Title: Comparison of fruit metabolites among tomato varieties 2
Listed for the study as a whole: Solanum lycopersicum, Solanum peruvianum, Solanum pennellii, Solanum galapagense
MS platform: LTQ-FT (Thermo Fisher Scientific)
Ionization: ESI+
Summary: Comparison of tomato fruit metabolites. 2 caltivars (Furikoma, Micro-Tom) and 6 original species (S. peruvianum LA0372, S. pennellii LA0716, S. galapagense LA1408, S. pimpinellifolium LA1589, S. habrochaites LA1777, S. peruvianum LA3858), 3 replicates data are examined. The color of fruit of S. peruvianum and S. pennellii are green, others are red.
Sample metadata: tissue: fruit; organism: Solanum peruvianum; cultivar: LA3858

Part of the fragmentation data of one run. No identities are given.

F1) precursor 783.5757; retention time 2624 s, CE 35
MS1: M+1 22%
|m/z|Abund|
|---|---|
|444.139|15|
|502.441|100|
|503.319|69|
|520.378|52|
|521.449|55|
|600.747|19|

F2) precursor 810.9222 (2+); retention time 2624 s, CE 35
|m/z|Abund|
|---|---|
|666.066|12|
|680.109|60|
|723.094|10|
|736.558|100|
|737.340|13|
|788.087|23|
|1065.445|9|
|1164.505|19|
|1165.532|10|
|1221.510|9|

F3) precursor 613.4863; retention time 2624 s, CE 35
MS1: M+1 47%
|m/z|Abund|
|---|---|
|335.312|14|
|337.387|13|
|448.072|23|
|489.376|14|
|503.427|22|
|521.456|42|
|529.381|8|
|539.460|28|
|577.415|9|
|595.489|100|

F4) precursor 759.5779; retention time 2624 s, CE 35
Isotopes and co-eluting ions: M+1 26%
|m/z|Abund|
|---|---|
|478.328|54|
|479.542|10|
|496.397|64|
|497.474|25|
|502.251|100|
|503.091|27|
|520.336|10|
|574.266|19|
|735.265|33|
|740.328|31|

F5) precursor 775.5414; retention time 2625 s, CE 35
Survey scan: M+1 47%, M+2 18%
|m/z|Abund|
|---|---|
|423.321|16|
|479.043|9|
|613.467|100|
|635.878|12|
|639.549|12|
|680.006|10|
|709.514|9|
|721.287|27|
|739.432|12|
|757.354|37|

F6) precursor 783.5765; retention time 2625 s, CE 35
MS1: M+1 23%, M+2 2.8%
|m/z|Abund|
|---|---|
|502.440|100|
|503.376|50|
|520.399|73|
|521.424|7|
|599.575|11|
|708.804|10|

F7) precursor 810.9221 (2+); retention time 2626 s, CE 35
|m/z|Abund|
|---|---|
|666.036|12|
|680.030|46|
|722.543|11|
|736.530|100|
|737.386|12|
|787.911|14|
|793.060|10|
|1065.346|10|
|1164.467|14|
|1165.547|9|

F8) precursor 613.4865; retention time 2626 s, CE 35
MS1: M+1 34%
|m/z|Abund|
|---|---|
|335.387|9|
|448.273|13|
|489.375|12|
|503.438|21|
|521.455|44|
|529.446|9|
|539.366|26|
|543.381|10|
|577.386|10|
|595.511|100|

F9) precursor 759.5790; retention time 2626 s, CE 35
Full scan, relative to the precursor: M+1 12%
|m/z|Abund|
|---|---|
|411.339|6|
|455.135|41|
|478.425|36|
|496.423|100|
|497.438|7|
|502.520|30|
|503.284|34|
|576.665|30|
|595.371|10|
|735.255|30|

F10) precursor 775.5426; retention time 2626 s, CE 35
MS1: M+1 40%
|m/z|Abund|
|---|---|
|253.029|9|
|505.155|9|
|543.730|17|
|567.179|9|
|613.531|100|
|655.584|9|
|701.848|10|
|721.758|16|
|738.935|24|
|757.441|24|

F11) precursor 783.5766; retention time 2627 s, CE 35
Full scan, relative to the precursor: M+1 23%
|m/z|Abund|
|---|---|
|319.211|5|
|502.353|100|
|503.474|9|
|520.479|29|
|521.487|19|
|599.573|23|
|600.568|12|
|642.148|14|
|647.365|4|

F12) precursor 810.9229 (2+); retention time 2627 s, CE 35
|m/z|Abund|
|---|---|
|665.783|8|
|680.042|49|
|723.048|8|
|736.553|100|
|737.443|8|
|787.795|8|
|788.481|10|
|1065.480|7|
|1164.475|16|
|1221.522|8|

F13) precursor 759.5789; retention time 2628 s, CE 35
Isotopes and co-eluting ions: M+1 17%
|m/z|Abund|
|---|---|
|282.167|55|
|427.396|43|
|455.121|49|
|479.387|51|
|496.256|60|
|497.311|100|
|502.471|75|
|503.543|58|
|574.893|60|
|735.634|72|

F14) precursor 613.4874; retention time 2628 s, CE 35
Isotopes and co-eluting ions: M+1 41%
|m/z|Abund|
|---|---|
|335.268|9|
|337.333|9|
|448.285|20|
|489.348|10|
|503.373|20|
|521.443|51|
|529.371|9|
|539.419|27|
|577.572|9|
|595.401|100|

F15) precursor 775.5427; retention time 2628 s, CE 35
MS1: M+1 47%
|m/z|Abund|
|---|---|
|613.487|100|
|637.454|8|
|645.429|11|
|665.516|7|
|703.646|10|
|721.616|8|
|725.223|6|
|733.600|5|
|739.058|5|
|757.490|48|

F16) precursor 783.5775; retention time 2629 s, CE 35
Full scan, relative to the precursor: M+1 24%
|m/z|Abund|
|---|---|
|331.211|9|
|443.360|4|
|502.308|71|
|503.324|100|
|520.334|70|
|521.336|70|
|600.672|12|
|629.256|21|
|659.183|13|
|747.345|15|

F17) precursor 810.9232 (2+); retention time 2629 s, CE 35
|m/z|Abund|
|---|---|
|665.990|14|
|680.047|53|
|722.583|12|
|736.567|100|
|737.404|12|
|788.080|21|
|1065.484|8|
|1164.440|16|
|1165.486|8|
|1221.502|10|

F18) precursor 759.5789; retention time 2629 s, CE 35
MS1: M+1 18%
|m/z|Abund|
|---|---|
|455.237|27|
|478.310|68|
|479.403|28|
|496.415|32|
|497.313|29|
|502.151|100|
|503.208|25|
|521.462|21|
|705.069|14|
|735.068|18|

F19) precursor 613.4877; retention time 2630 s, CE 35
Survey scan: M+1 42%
|m/z|Abund|
|---|---|
|335.379|15|
|337.277|10|
|448.207|15|
|489.350|10|
|503.503|23|
|521.473|43|
|539.495|27|
|543.507|10|
|557.473|10|
|595.388|100|

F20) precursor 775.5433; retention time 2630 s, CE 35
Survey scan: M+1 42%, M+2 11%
|m/z|Abund|
|---|---|
|385.208|9|
|388.343|10|
|488.360|10|
|607.827|8|
|609.482|9|
|611.528|22|
|613.507|100|
|635.865|8|
|739.634|9|
|757.072|23|

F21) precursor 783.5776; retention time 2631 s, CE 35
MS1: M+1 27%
|m/z|Abund|
|---|---|
|479.679|8|
|502.351|40|
|503.501|29|
|520.410|100|
|521.318|27|
|599.664|17|
|600.590|7|
|661.438|20|

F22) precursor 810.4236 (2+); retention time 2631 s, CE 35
|m/z|Abund|
|---|---|
|666.081|24|
|680.051|85|
|722.721|24|
|736.346|100|
|737.001|82|
|787.890|22|
|788.642|16|
|1065.490|15|
|1164.475|32|
|1221.516|15|

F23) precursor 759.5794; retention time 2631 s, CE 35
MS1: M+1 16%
|m/z|Abund|
|---|---|
|304.224|24|
|455.109|28|
|478.469|50|
|479.330|52|
|496.281|40|
|497.290|30|
|502.410|55|
|576.582|29|
|599.472|33|
|735.060|100|

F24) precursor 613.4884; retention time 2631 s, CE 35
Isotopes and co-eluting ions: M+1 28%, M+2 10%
|m/z|Abund|
|---|---|
|335.312|10|
|337.256|9|
|448.065|21|
|489.398|11|
|503.361|29|
|521.477|41|
|539.382|29|
|543.525|10|
|557.471|10|
|595.363|100|

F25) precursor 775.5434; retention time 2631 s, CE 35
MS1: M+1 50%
|m/z|Abund|
|---|---|
|443.244|5|
|501.556|7|
|518.595|4|
|521.661|8|
|613.546|100|
|645.239|8|
|701.733|13|
|747.374|6|
|757.408|4|
|768.438|4|

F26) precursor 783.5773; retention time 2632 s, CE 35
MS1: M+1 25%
|m/z|Abund|
|---|---|
|502.355|100|
|503.477|49|
|520.465|96|
|521.279|16|
|554.110|34|
|599.278|62|
|600.599|39|
|619.514|14|
|660.349|12|

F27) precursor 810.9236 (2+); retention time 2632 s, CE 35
|m/z|Abund|
|---|---|
|666.068|12|
|680.068|57|
|722.361|8|
|736.524|100|
|737.422|10|
|787.771|12|
|788.441|8|
|793.174|9|
|1164.474|18|
|1165.526|11|

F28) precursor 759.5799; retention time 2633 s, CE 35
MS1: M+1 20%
|m/z|Abund|
|---|---|
|455.203|36|
|478.268|30|
|502.284|100|
|503.361|26|
|521.414|9|
|564.340|9|
|575.519|16|
|618.936|30|
|642.965|12|
|735.381|10|

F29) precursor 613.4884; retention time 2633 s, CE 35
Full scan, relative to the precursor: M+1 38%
|m/z|Abund|
|---|---|
|335.373|10|
|337.310|11|
|448.153|30|
|489.457|11|
|503.351|24|
|521.505|46|
|539.383|30|
|543.333|8|
|577.474|9|
|595.444|100|

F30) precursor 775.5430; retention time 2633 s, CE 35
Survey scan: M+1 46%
|m/z|Abund|
|---|---|
|484.584|8|
|488.960|30|
|502.375|7|
|559.387|7|
|613.605|100|
|645.357|9|
|687.911|9|
|721.566|8|
|739.210|18|
|757.398|19|

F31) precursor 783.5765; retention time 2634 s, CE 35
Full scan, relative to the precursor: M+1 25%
|m/z|Abund|
|---|---|
|502.416|67|
|503.484|50|
|520.484|80|
|521.408|100|
|595.151|5|
|600.426|5|
|642.578|10|

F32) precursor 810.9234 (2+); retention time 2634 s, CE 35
|m/z|Abund|
|---|---|
|665.875|8|
|680.077|47|
|722.636|15|
|736.535|100|
|787.782|8|
|788.447|8|
|1065.408|8|
|1164.498|15|
|1165.522|11|
|1221.517|6|

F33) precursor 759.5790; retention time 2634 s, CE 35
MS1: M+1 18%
|m/z|Abund|
|---|---|
|311.819|22|
|419.140|17|
|479.582|28|
|496.449|81|
|502.289|10|
|503.474|100|
|574.370|37|
|642.508|15|
|689.495|14|
|741.453|47|

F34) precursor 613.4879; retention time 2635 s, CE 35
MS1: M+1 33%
|m/z|Abund|
|---|---|
|335.337|14|
|337.397|9|
|448.247|28|
|475.452|8|
|489.355|15|
|503.410|25|
|521.540|43|
|539.460|25|
|543.362|8|
|595.454|100|

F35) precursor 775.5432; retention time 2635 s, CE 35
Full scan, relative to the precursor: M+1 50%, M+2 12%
|m/z|Abund|
|---|---|
|502.264|17|
|545.728|7|
|613.611|100|
|645.104|17|
|662.064|8|
|701.797|17|
|703.852|10|
|739.548|8|
|757.339|25|
|765.194|8|

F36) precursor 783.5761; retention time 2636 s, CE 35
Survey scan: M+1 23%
|m/z|Abund|
|---|---|
|397.315|28|
|443.340|20|
|444.540|6|
|478.312|12|
|502.487|100|
|503.339|53|
|520.264|81|
|521.562|26|
|599.648|15|
|654.722|12|

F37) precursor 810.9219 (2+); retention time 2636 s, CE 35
|m/z|Abund|
|---|---|
|679.761|30|
|680.561|30|
|722.330|7|
|736.523|100|
|737.378|12|
|788.024|16|
|1065.434|7|
|1164.523|17|
|1165.508|10|
|1221.477|7|

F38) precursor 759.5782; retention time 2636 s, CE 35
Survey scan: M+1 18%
|m/z|Abund|
|---|---|
|455.239|30|
|478.526|75|
|496.402|90|
|497.456|30|
|502.326|100|
|560.210|35|
|574.458|50|
|607.806|36|
|716.477|34|
|735.343|35|

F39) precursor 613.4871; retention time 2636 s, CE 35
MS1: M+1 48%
|m/z|Abund|
|---|---|
|335.341|10|
|337.313|8|
|448.249|27|
|475.472|10|
|489.363|11|
|503.477|20|
|521.446|47|
|539.586|23|
|557.469|7|
|595.408|100|

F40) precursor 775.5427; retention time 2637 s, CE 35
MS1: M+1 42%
|m/z|Abund|
|---|---|
|451.721|7|
|467.177|7|
|497.234|7|
|505.292|9|
|595.621|12|
|613.527|100|
|631.759|16|
|645.250|21|
|697.483|10|
|757.284|25|

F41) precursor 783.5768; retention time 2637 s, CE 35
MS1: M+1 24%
|m/z|Abund|
|---|---|
|369.380|16|
|502.385|100|
|503.356|92|
|520.412|16|
|521.282|26|
|600.237|16|
|626.665|4|
|642.689|22|
|647.692|10|
|661.314|13|

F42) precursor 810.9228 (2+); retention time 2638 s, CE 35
|m/z|Abund|
|---|---|
|665.998|12|
|680.032|50|
|722.582|15|
|736.525|100|
|737.439|11|
|787.747|8|
|788.436|9|
|793.090|10|
|1164.595|18|
|1165.557|10|

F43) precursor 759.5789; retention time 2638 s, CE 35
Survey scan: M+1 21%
|m/z|Abund|
|---|---|
|282.001|19|
|478.409|49|
|496.406|100|
|497.438|24|
|502.433|43|
|503.248|28|
|575.487|11|
|599.649|17|
|608.124|12|
|741.361|13|

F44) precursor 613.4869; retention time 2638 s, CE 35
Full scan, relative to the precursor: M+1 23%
|m/z|Abund|
|---|---|
|335.203|11|
|337.351|13|
|448.214|25|
|475.425|7|
|489.354|11|
|503.483|28|
|521.459|45|
|539.439|38|
|543.452|10|
|595.389|100|

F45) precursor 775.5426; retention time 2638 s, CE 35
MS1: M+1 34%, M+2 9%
|m/z|Abund|
|---|---|
|489.058|14|
|504.960|17|
|609.390|12|
|611.354|12|
|613.466|100|
|623.810|18|
|645.337|16|
|739.459|14|
|741.346|12|
|742.942|16|

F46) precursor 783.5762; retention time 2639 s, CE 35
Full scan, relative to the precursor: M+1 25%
|m/z|Abund|
|---|---|
|455.238|6|
|502.378|100|
|503.496|26|
|520.341|55|
|521.365|34|
|647.606|4|
|698.589|5|

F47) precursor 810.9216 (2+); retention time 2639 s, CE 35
|m/z|Abund|
|---|---|
|666.089|15|
|680.035|48|
|722.601|13|
|736.573|100|
|788.001|18|
|793.096|9|
|1065.410|7|
|1164.488|21|
|1165.553|9|
|1221.471|6|

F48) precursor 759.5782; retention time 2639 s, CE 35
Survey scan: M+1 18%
|m/z|Abund|
|---|---|
|455.416|30|
|479.401|77|
|496.185|26|
|497.423|24|
|502.422|100|
|503.120|69|
|520.215|26|
|587.659|23|
|678.234|23|
|735.411|38|

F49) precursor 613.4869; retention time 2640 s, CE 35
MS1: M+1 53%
|m/z|Abund|
|---|---|
|335.381|9|
|337.297|10|
|448.328|33|
|489.374|9|
|503.552|24|
|521.386|41|
|539.390|25|
|543.478|7|
|577.426|8|
|595.416|100|

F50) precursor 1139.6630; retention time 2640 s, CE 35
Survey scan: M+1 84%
|m/z|Abund|
|---|---|
|1010.632|4|
|1081.531|100|
|1121.598|37|

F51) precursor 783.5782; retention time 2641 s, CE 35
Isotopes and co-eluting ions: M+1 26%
|m/z|Abund|
|---|---|
|502.376|90|
|503.334|60|
|520.387|100|
|521.249|39|
|553.178|23|
|559.515|25|
|573.475|5|
|600.519|6|
|661.844|7|
|765.531|12|

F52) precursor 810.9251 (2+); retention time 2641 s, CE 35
|m/z|Abund|
|---|---|
|666.073|14|
|680.032|55|
|722.605|14|
|736.566|100|
|737.466|8|
|788.053|15|
|793.105|6|
|1065.437|7|
|1164.563|16|
|1165.544|8|

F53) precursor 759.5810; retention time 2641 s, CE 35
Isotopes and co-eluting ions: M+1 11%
|m/z|Abund|
|---|---|
|455.290|37|
|478.557|26|
|481.350|21|
|496.417|16|
|497.362|54|
|502.382|70|
|503.439|100|
|631.325|13|
|734.832|32|
|741.585|33|

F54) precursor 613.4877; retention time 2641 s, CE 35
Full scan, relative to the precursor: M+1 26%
|m/z|Abund|
|---|---|
|335.347|12|
|337.368|13|
|448.215|39|
|489.436|14|
|503.444|29|
|517.365|9|
|521.419|48|
|539.447|32|
|557.498|9|
|595.414|100|

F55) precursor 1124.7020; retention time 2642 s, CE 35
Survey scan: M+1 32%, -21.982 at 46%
|m/z|Abund|
|---|---|
|994.565|3|
|995.614|7|
|1038.641|4|
|1065.572|44|
|1066.585|100|
|1096.641|4|
|1105.737|11|
|1106.628|22|

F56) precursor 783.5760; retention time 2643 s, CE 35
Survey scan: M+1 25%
|m/z|Abund|
|---|---|
|357.238|23|
|443.347|21|
|501.706|12|
|502.408|100|
|503.451|71|
|520.452|14|
|521.418|80|
|599.416|5|
|600.529|16|

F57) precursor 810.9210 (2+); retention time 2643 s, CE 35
|m/z|Abund|
|---|---|
|665.993|19|
|680.009|72|
|722.545|21|
|736.307|85|
|736.964|100|
|787.878|22|
|788.488|17|
|1164.430|30|
|1165.485|18|
|1221.531|18|

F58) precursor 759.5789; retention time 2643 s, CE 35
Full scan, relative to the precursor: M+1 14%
|m/z|Abund|
|---|---|
|455.164|46|
|496.426|94|
|502.391|100|
|503.484|36|
|520.488|19|
|574.758|50|
|576.614|39|
|685.286|23|
|735.344|22|
|741.979|18|

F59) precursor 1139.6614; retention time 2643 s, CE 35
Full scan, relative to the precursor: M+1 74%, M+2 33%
|m/z|Abund|
|---|---|
|1010.596|4|
|1081.518|100|
|1082.577|3|
|1111.679|4|
|1121.540|37|

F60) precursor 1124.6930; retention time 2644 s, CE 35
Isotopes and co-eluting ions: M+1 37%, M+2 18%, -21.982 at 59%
|m/z|Abund|
|---|---|
|995.592|7|
|1038.532|5|
|1065.745|22|
|1066.580|100|
|1067.592|5|
|1096.643|3|
|1106.543|29|
